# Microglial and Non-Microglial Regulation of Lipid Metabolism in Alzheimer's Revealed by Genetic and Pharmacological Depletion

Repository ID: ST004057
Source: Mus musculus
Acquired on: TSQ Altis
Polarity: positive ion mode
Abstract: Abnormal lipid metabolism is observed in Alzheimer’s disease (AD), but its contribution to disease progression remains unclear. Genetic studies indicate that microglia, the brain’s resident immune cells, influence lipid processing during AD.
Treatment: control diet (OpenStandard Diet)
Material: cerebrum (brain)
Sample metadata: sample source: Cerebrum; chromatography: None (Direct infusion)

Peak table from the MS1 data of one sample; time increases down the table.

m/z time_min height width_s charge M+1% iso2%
998.6 5.24 2.7e5 6 - - -
946.0 5.24 2.2e5 277 1 90 -
684.9 5.24 2.2e5 5 - - -
995.8 5.24 2.1e5 9 - - -
890.2 5.25 2.3e5 11 1 85 -
979.4 5.25 2.2e5 14 - - -
921.1 5.25 2.2e5 14 - - -
880.0 5.25 2.2e5 7 - - -
650.1 5.25 2.1e5 5 - - -
889.6 5.26 5.7e5 3 - - -
888.8 5.26 5.1e5 14 - - -
898.5 5.26 3.5e5 8 - - -
941.3 5.26 1.5e5 7 - - -
746.3 5.28 5.7e5 13 - - -
707.6 5.28 3.5e5 10 - - -
884.5 5.28 2.9e5 17 - - -
881.4 5.28 2.8e5 52 - - -
858.1 5.28 2.7e5 13 - - -
959.0 5.28 2.5e5 12 - - -
620.6 5.28 2.3e5 14 - - -
970.3 5.28 2.1e5 5 - - -
869.6 5.29 5.0e5 11 1 85 -
826.8 5.29 2.9e5 9 - - -
919.5 5.29 2.4e5 30 - - -
903.4 5.29 2.1e5 24 - - -
822.6 5.30 4.6e5 14 - - -
923.8 5.30 2.9e5 13 1 91 -
941.9 5.30 2.8e5 9 - - -
884.1 5.30 2.7e5 8 - - -
627.2 5.30 2.5e5 25 - - -
628.2 5.30 2.5e5 11 - - -
880.9 5.30 2.4e5 6 - - -
867.4 5.30 2.3e5 5 - - -
647.8 5.30 2.3e5 6 - - -
606.2 5.30 2.0e5 15 - - -
922.2 5.30 1.8e5 6 - - -
922.6 5.32 2.6e5 34 1 79 -
989.5 5.32 2.2e5 16 - - -
995.4 5.32 2.2e5 265 - - -
997.1 5.32 2.0e5 11 - - -
951.1 5.32 1.6e5 11 - - -
699.4 5.33 4.2e5 8 - - -
923.0 5.33 2.6e5 15 - - -
986.5 5.33 2.6e5 18 - - -
957.9 5.33 2.5e5 8 - - -
938.4 5.33 2.4e5 6 - - -
982.4 5.33 2.3e5 13 - - -
962.9 5.33 2.2e5 10 - - -
949.1 5.33 2.1e5 23 - - -
636.6 5.34 5.6e5 3 - - -
637.4 5.34 4.8e5 8 - - -
638.6 5.34 4.6e5 81 - - -
722.2 5.34 3.7e5 6 - - -
728.1 5.34 3.1e5 7 - - -
619.1 5.34 2.4e5 14 - - -
778.0 5.36 3.9e5 10 - - -
731.0 5.36 3.6e5 9 - - -
944.6 5.36 3.0e5 27 - - -
969.9 5.36 2.3e5 4 - - -
955.5 5.36 2.1e5 10 - - -
894.1 5.36 2.0e5 264 - - -
993.2 5.36 2.0e5 17 - - -
914.1 5.37 4.2e5 8 - - -
990.6 5.37 3.3e5 15 - - -
896.7 5.37 3.1e5 22 - - -
729.9 5.37 2.8e5 7 - - -
879.6 5.37 2.5e5 16 - - -
856.9 5.37 2.5e5 6 - - -
995.8 5.37 1.8e5 6 - - -
998.0 5.38 4.5e5 5 - - -
707.4 5.38 3.5e5 6 - - -
926.0 5.38 2.5e5 33 - - -
988.1 5.38 2.4e5 28 - - -
921.6 5.38 2.0e5 13 - - -
704.9 5.40 2.8e5 18 - - -
901.8 5.40 2.6e5 18 - - -
954.6 5.40 2.6e5 38 - - -
828.3 5.40 2.5e5 9 - - -
956.5 5.40 2.4e5 19 - - -
651.1 5.40 2.3e5 7 - - -
986.9 5.40 2.3e5 26 - - -
961.2 5.40 2.2e5 22 - - -
891.6 5.41 3.7e5 9 - - -
969.6 5.41 2.9e5 20 - - -
927.7 5.41 2.6e5 26 - - -
938.0 5.41 2.3e5 6 - - -
624.6 5.41 2.2e5 10 - - -
609.7 5.41 2.0e5 13 - - -
759.6 5.42 7.9e5 11 - - -
868.4 5.42 3.1e5 278 - - -
980.8 5.42 2.8e5 17 - - -
918.1 5.42 2.2e5 10 - - -
830.2 5.42 2.2e5 4 - - -
654.9 5.42 1.8e5 4 - - -
940.4 5.44 4.6e5 6 - - -
613.1 5.44 2.9e5 40 - - -
911.8 5.44 2.7e5 274 - - -
931.4 5.44 2.6e5 26 - - -
605.7 5.44 2.5e5 9 - - -
977.9 5.44 1.8e5 6 - - -
749.3 5.45 3.9e5 6 - - -
845.9 5.45 3.2e5 10 - - -
988.6 5.45 2.5e5 26 - - -
972.5 5.45 2.4e5 13 - - -
955.1 5.46 2.8e5 22 - - -
872.2 5.46 2.5e5 7 - - -
973.2 5.46 2.5e5 34 - - -
950.7 5.46 2.3e5 22 - - -
919.1 5.46 2.3e5 4 - - -
953.2 5.46 2.2e5 9 - - -
981.4 5.46 2.1e5 9 - - -
890.0 5.46 2.1e5 10 - - -
866.1 5.46 1.7e5 6 - - -
960.1 5.46 1.6e5 7 - - -
825.6 5.48 8.4e5 3 - - -
911.0 5.48 2.7e5 22 1 72 -
938.8 5.48 2.3e5 18 - - -
947.2 5.48 2.2e5 38 - - -
748.7 5.49 5.8e5 18 - - -
864.2 5.49 2.7e5 6 - - -
979.9 5.49 2.5e5 25 - - -
924.3 5.49 2.3e5 14 - - -
928.8 5.49 2.2e5 16 - - -
907.1 5.49 2.1e5 13 - - -
674.0 5.50 3.8e5 14 - - -
720.0 5.50 2.8e5 5 - - -
831.0 5.50 2.7e5 5 - - -
916.4 5.50 2.7e5 6 - - -
890.9 5.50 2.6e5 10 - - -
887.0 5.50 2.6e5 27 - - -
935.1 5.50 2.3e5 13 - - -
933.2 5.50 2.3e5 28 - - -
973.5 5.50 2.1e5 7 - - -
707.6 5.52 4.1e5 64 - - -
622.0 5.52 3.9e5 2 - - -
649.1 5.52 3.3e5 7 - - -
932.9 5.52 2.9e5 13 - - -
894.6 5.52 2.9e5 38 - - -
926.9 5.52 2.6e5 30 - - -
718.2 5.52 2.4e5 14 - - -
901.3 5.52 2.4e5 25 - - -
996.1 5.52 2.3e5 10 - - -
733.4 5.53 5.8e5 28 - - -
727.4 5.53 4.1e5 6 - - -
882.3 5.53 2.9e5 15 - - -
888.5 5.53 2.9e5 18 1 60 -
929.6 5.53 2.6e5 18 - - -
935.9 5.53 2.4e5 19 - - -
990.1 5.53 2.1e5 22 - - -
924.6 5.54 2.8e5 12 - - -
858.1 5.54 2.7e5 9 - - -
925.2 5.54 2.7e5 29 - - -
721.2 5.54 2.6e5 11 - - -
948.9 5.54 2.6e5 9 - - -
939.2 5.54 2.5e5 24 - - -
919.9 5.54 2.4e5 14 - - -
634.0 5.54 2.3e5 20 - - -
666.2 5.54 2.2e5 7 - - -
952.1 5.54 2.1e5 15 - - -
712.9 5.54 1.9e5 6 - - -
723.5 5.56 1.1e6 31 - - -
715.4 5.56 3.8e5 9 - - -
952.8 5.56 2.7e5 29 - - -
962.6 5.56 2.6e5 15 - - -
945.1 5.56 2.6e5 38 - - -
923.8 5.56 2.6e5 6 - - -
966.1 5.56 2.2e5 19 1 93 -
613.9 5.56 1.9e5 7 - - -
897.1 5.57 2.8e5 11 - - -
917.2 5.57 2.3e5 8 - - -
606.4 5.57 2.2e5 54 - - -
969.5 5.57 1.9e5 6 - - -
701.9 5.58 3.3e5 8 - - -
884.3 5.58 3.2e5 14 - - -
937.1 5.58 2.4e5 9 - - -
908.9 5.58 2.4e5 21 - - -
981.6 5.58 2.2e5 10 - - -
996.6 5.58 2.2e5 5 - - -
960.0 5.58 2.1e5 10 - - -
637.7 5.58 2.1e5 11 - - -
749.1 5.60 4.5e5 6 - - -
829.0 5.60 3.0e5 6 - - -
899.4 5.60 2.9e5 20 - - -
969.0 5.60 2.3e5 19 - - -
919.4 5.60 2.3e5 13 - - -
626.2 5.60 2.2e5 16 - - -
608.3 5.60 1.8e5 45 - - -
844.1 5.60 1.6e5 6 - - -
772.3 5.61 5.5e5 10 - - -
729.2 5.61 3.1e5 7 - - -
677.2 5.61 3.0e5 6 - - -
745.1 5.61 2.9e5 10 - - -
929.2 5.61 2.5e5 34 - - -
938.0 5.62 2.9e5 31 - - -
828.1 5.62 2.8e5 14 - - -
888.5 5.62 2.5e5 4 - - -
961.7 5.62 2.5e5 24 - - -
989.6 5.62 2.3e5 24 - - -
902.4 5.62 2.3e5 15 - - -
982.7 5.62 2.3e5 18 - - -
